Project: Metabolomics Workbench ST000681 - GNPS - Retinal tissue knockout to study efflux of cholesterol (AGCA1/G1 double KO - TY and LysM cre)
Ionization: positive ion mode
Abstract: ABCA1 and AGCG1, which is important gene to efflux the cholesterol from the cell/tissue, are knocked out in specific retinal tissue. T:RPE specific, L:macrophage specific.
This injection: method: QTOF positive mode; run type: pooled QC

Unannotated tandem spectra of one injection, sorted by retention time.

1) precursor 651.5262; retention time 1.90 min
idx;m/z (Th);Abund
1;59.062;137
2;147.117;21
3;371.230;253
4;511.280;67
5;512.367;21
6;553.432;62
7;559.471;64
8;570.355;124
9;570.457;999
10;577.331;37
11;577.418;389
12;577.480;806
13;651.533;533

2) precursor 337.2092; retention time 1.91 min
idx;m/z (Th);Abund
1;59.063;438
2;151.097;33
3;279.094;22
4;298.249;20
5;298.278;98
6;301.141;993
7;325.212;999
8;337.205;42

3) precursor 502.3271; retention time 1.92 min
idx;m/z (Th);Abund
1;104.109;42
2;250.086;23
3;298.273;32
4;301.141;365
5;319.193;381
6;325.211;311
7;337.161;22
8;337.206;999
9;337.309;22
10;338.211;33
11;355.214;32
12;379.216;37
13;379.244;34
14;379.270;37
15;443.253;363
16;459.253;33
17;485.371;22
18;502.324;980

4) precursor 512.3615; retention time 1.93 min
idx;m/z (Th);Abund
1;104.107;33
2;124.999;42
3;184.073;612
4;185.076;65
5;186.078;47
6;327.291;51
7;433.272;14
8;477.395;16
9;492.347;144
10;494.354;71
11;495.405;18
12;510.358;472
13;512.363;999

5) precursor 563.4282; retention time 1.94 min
idx;m/z (Th);Abund
1;184.073;183
2;339.249;212
3;473.263;257
4;489.237;33
5;530.363;85
6;531.275;55
7;532.335;276
8;548.300;69
9;548.372;999
10;563.427;797

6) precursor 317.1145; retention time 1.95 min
idx;m/z (Th);Abund
1;87.047;61
2;131.087;69
3;133.097;79
4;145.100;58
5;147.120;67
6;169.100;88
7;175.150;117
8;187.149;57
9;191.131;58
10;201.124;98
11;243.208;76
12;257.274;89
13;281.246;116
14;285.222;74
15;300.261;126
16;303.135;84
17;303.149;142
18;303.231;999

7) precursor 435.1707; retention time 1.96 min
idx;m/z (Th);Abund
1;117.009;64
2;149.022;999
3;165.030;98
4;167.033;134
5;183.040;99
6;215.082;38
7;229.001;224
8;279.152;64
9;303.148;73
10;303.237;135
11;317.116;42
12;317.291;124
13;321.221;46
14;325.227;40
15;382.252;142
16;382.299;64
17;391.283;200
18;435.166;220

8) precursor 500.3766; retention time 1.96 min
idx;m/z (Th);Abund
1;149.022;999
2;165.030;280
3;175.132;151
4;183.041;246
5;229.002;502
6;279.152;195
7;303.234;277
8;317.286;348
9;382.249;348
10;382.307;131
11;391.285;336
12;419.387;210
13;435.168;941
14;435.281;172
15;435.321;183
16;435.346;219
17;483.363;346
18;500.381;459

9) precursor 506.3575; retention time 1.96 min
idx;m/z (Th);Abund
1;104.107;35
2;125.002;38
3;149.023;53
4;184.072;52
5;223.053;33
6;229.003;66
7;279.117;39
8;303.230;45
9;321.031;47
10;335.179;69
11;377.093;91
12;382.245;36
13;382.283;35
14;433.153;421
15;435.174;131
16;489.220;76
17;500.378;82
18;506.362;999

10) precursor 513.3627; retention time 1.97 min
idx;m/z (Th);Abund
1;181.026;30
2;184.074;116
3;185.076;39
4;186.077;55
5;223.054;33
6;229.006;31
7;240.101;40
8;321.027;39
9;335.176;49
10;377.096;111
11;433.159;380
12;435.175;62
13;457.156;133
14;483.359;47
15;495.358;33
16;500.382;92
17;506.361;999
18;513.363;640

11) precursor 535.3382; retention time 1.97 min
idx;m/z (Th);Abund
1;184.072;56
2;327.285;60
3;335.176;57
4;377.099;55
5;413.267;47
6;433.159;199
7;457.153;131
8;457.292;394
9;476.265;66
10;489.222;58
11;495.364;69
12;496.421;55
13;499.290;46
14;500.386;74
15;506.361;623
16;513.213;98
17;513.361;585
18;516.365;999

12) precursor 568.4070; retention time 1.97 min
idx;m/z (Th);Abund
1;184.072;130
2;457.290;29
3;492.347;58
4;506.361;37
5;510.355;999
6;513.363;45
7;516.364;70
8;535.346;34
9;568.408;126
